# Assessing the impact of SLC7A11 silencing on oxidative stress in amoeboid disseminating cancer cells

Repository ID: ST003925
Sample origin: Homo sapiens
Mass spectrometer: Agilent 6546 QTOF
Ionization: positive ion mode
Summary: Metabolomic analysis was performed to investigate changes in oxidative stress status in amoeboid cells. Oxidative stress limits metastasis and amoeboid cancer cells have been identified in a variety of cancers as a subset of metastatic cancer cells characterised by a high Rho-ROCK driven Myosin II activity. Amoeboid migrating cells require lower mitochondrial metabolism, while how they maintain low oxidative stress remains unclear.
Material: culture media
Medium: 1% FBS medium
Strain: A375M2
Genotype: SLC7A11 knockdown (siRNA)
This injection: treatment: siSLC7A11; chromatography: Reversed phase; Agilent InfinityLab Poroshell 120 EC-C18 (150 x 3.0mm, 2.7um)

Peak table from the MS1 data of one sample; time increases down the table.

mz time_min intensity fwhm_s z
225.097 9.91 1.8e4 5 -
268.554 9.91 9.9e3 5 -
319.042 9.91 9.5e3 17 -
1165.332 9.91 7.9e3 4 -
253.116 9.92 5.1e4 6 1
585.167 9.92 4.8e4 6 -
562.234 9.92 4.7e4 4 1
323.034 9.92 4.1e4 6 1
415.117 9.92 3.1e4 6 1
600.136 9.92 2.9e4 6 -
498.153 9.92 2.9e4 6 1
1143.341 9.92 2.6e4 4 1
1159.309 9.92 2.1e4 5 -
255.077 9.92 1.8e4 6 -
392.123 9.92 1.5e4 6 -
544.161 9.92 1.5e4 5 -
781.108 9.92 1.5e4 7 1
759.123 9.92 1.4e4 8 1
558.181 9.92 1.4e4 6 1
815.211 9.92 1.3e4 6 -
308.102 9.92 1.3e4 6 -
1335.271 9.92 1.2e4 5 1
815.610 9.92 1.2e4 5 -
813.040 9.92 1.2e4 7 1
277.559 9.92 1.1e4 8 -
407.023 9.92 1.0e4 16 -
152.069 9.92 1.0e4 6 -
285.088 9.92 9.7e3 6 -
1165.317 9.92 9.5e3 5 -
621.113 9.92 9.2e3 16 -
431.142 9.92 8.6e3 6 -
820.010 9.92 8.2e3 4 -
815.012 9.92 8.0e3 4 1
819.809 9.92 8.0e3 5 -
309.088 9.92 7.9e3 6 -
1161.308 9.92 7.5e3 4 -
419.149 9.92 7.5e3 8 -
599.633 9.92 7.0e3 4 -
1319.305 9.92 6.9e3 4 -
454.124 9.92 6.9e3 9 -
1357.251 9.92 6.8e3 4 1
1019.009 9.92 6.8e3 6 -
309.127 9.92 6.6e3 24 -
819.408 9.92 6.6e3 16 -
605.147 9.94 3.3e4 8 1
797.073 9.94 1.5e4 17 1
815.412 9.94 1.4e4 5 -
470.090 9.94 9.9e3 7 -
951.056 9.94 9.3e3 8 -
214.926 9.94 9.2e3 6 -
1018.761 9.94 8.8e3 4 -
420.172 9.94 7.1e3 5 -
1181.286 9.94 7.0e3 4 1
397.168 9.94 6.7e3 6 -
284.107 9.96 7.8e3 5 -
627.130 9.96 7.5e3 16 -
413.099 9.96 6.8e3 5 -
503.188 9.97 5.3e4 5 1
209.126 9.97 1.8e4 5 -
366.958 9.97 1.4e4 9 -
217.062 9.97 1.0e4 8 -
203.079 9.97 8.1e3 7 -
114.036 9.99 3.2e4 8 -
175.032 9.99 2.8e4 8 -
490.170 9.99 2.7e4 5 1
125.026 9.99 2.6e4 9 -
322.173 9.99 2.4e4 5 1
130.085 9.99 1.8e4 5 -
509.213 9.99 1.7e4 5 -
382.924 9.99 1.6e4 9 -
147.111 9.99 1.4e4 5 -
407.222 9.99 1.4e4 4 -
157.016 9.99 1.4e4 8 -
284.144 9.99 1.0e4 4 -
473.103 9.99 8.7e3 5 -
544.232 9.99 7.6e3 4 -
220.040 9.99 7.4e3 6 -
189.067 9.99 7.1e3 5 -
873.226 9.99 6.6e3 6 -
313.050 10.01 4.5e4 5 1
139.085 10.01 3.2e4 5 -
615.145 10.01 2.6e4 5 -
247.109 10.01 2.5e4 5 -
110.059 10.01 2.4e4 6 -
465.094 10.01 2.3e4 6 1
443.112 10.01 2.2e4 5 -
889.239 10.01 2.2e4 5 -
510.992 10.01 2.0e4 6 -
593.164 10.01 1.9e4 5 1
199.106 10.01 1.6e4 5 -
207.042 10.01 1.6e4 5 -
359.031 10.01 1.5e4 23 -
905.206 10.01 1.5e4 4 -
911.221 10.01 1.5e4 4 -
617.138 10.01 1.4e4 4 -
526.958 10.01 1.3e4 6 -
763.107 10.01 1.1e4 5 -
475.024 10.01 1.1e4 5 -
571.168 10.01 1.0e4 4 -
664.975 10.01 8.8e3 5 -
169.015 10.01 8.8e3 9 -
761.174 10.01 8.5e3 4 -
335.040 10.01 8.4e3 6 -
427.134 10.01 8.3e3 4 -
532.975 10.01 8.0e3 6 -
108.043 10.01 7.3e3 10 -
611.122 10.01 7.3e3 4 -
359.055 10.01 6.9e3 4 -
471.109 10.01 6.6e3 5 -
587.146 10.02 4.9e4 5 1
227.100 10.02 3.4e4 5 -
609.128 10.02 3.1e4 5 -
202.051 10.02 2.2e4 6 -
518.290 10.02 1.5e4 6 -
153.064 10.02 1.4e4 5 -
176.071 10.02 1.2e4 8 -
295.124 10.02 1.0e4 5 -
416.223 10.02 8.9e3 8 -
473.034 10.02 8.8e3 5 -
199.069 10.02 8.1e3 6 -
1146.956 10.02 7.3e3 4 2
153.101 10.02 7.1e3 5 -
1136.473 10.02 6.9e3 7 -
286.999 10.02 6.9e3 8 -
135.026 10.02 6.9e3 4 -
267.117 10.02 6.5e3 9 -
665.181 10.04 4.0e4 5 1
361.078 10.04 1.8e4 5 -
105.043 10.04 1.3e4 8 -
703.126 10.04 8.6e3 6 -
412.612 10.04 8.4e3 4 -
412.084 10.04 8.1e3 6 -
788.231 10.04 6.4e3 4 -
569.190 10.06 3.4e4 4 1
105.032 10.06 2.8e4 8 -
1038.124 10.06 1.9e4 8 1
591.171 10.06 1.9e4 4 -
823.213 10.06 1.5e4 8 -
431.584 10.06 1.3e4 7 2
447.137 10.06 1.2e4 4 -
536.139 10.06 1.1e4 5 -
218.010 10.06 9.4e3 8 -
174.021 10.06 8.5e3 8 -
862.162 10.07 2.2e4 7 1
425.155 10.07 2.0e4 15 1
868.359 10.07 2.0e4 6 2
597.188 10.07 1.7e4 5 -
869.293 10.07 1.6e4 4 1
887.331 10.07 1.4e4 7 2
825.330 10.07 1.3e4 4 -
890.340 10.07 1.3e4 6 2
868.176 10.07 1.2e4 7 1
847.312 10.07 1.2e4 4 -
1022.156 10.07 1.1e4 7 1
124.074 10.07 9.7e3 7 -
854.327 10.07 7.9e3 4 -
1060.105 10.07 7.8e3 6 1
224.027 10.09 3.3e4 6 -
879.349 10.09 2.9e4 6 2
141.064 10.09 2.3e4 7 -
211.386 10.09 1.6e4 6 -
281.078 10.09 1.3e4 8 -
730.289 10.09 1.2e4 5 1
758.280 10.09 9.8e3 5 1
496.131 10.09 9.4e3 7 -
567.205 10.09 9.3e3 5 -
499.053 10.09 9.2e3 6 -
589.187 10.09 8.5e3 5 -
890.159 10.09 8.0e3 5 -
713.208 10.09 8.0e3 5 -
1044.135 10.09 7.6e3 6 -
479.049 10.09 7.5e3 7 -
555.226 10.09 6.9e3 5 -
1123.439 10.09 6.9e3 5 1
1118.300 10.09 6.5e3 5 -
290.193 10.09 6.5e3 4 -
1101.459 10.09 6.5e3 5 -
211.511 10.09 6.4e3 5 -
125.070 10.11 5.3e4 7 -
557.243 10.11 5.1e4 6 1
727.195 10.11 4.1e4 6 -
183.111 10.11 3.9e4 7 1
155.088 10.11 3.7e4 9 -
493.037 10.11 3.1e4 8 -
749.175 10.11 3.0e4 6 -
138.090 10.11 2.6e4 7 -
220.933 10.11 2.6e4 11 -
502.148 10.11 2.4e4 6 1
317.084 10.11 2.4e4 6 1
176.064 10.11 2.3e4 5 -
813.377 10.11 1.9e4 5 1
474.150 10.11 1.9e4 7 1
198.951 10.11 1.8e4 21 -
457.068 10.11 1.6e4 8 -
771.158 10.11 1.6e4 6 1
774.252 10.11 1.4e4 6 -
752.271 10.11 1.3e4 5 1
239.136 10.11 1.3e4 8 -
635.148 10.11 1.2e4 6 -
211.401 10.11 1.2e4 14 -
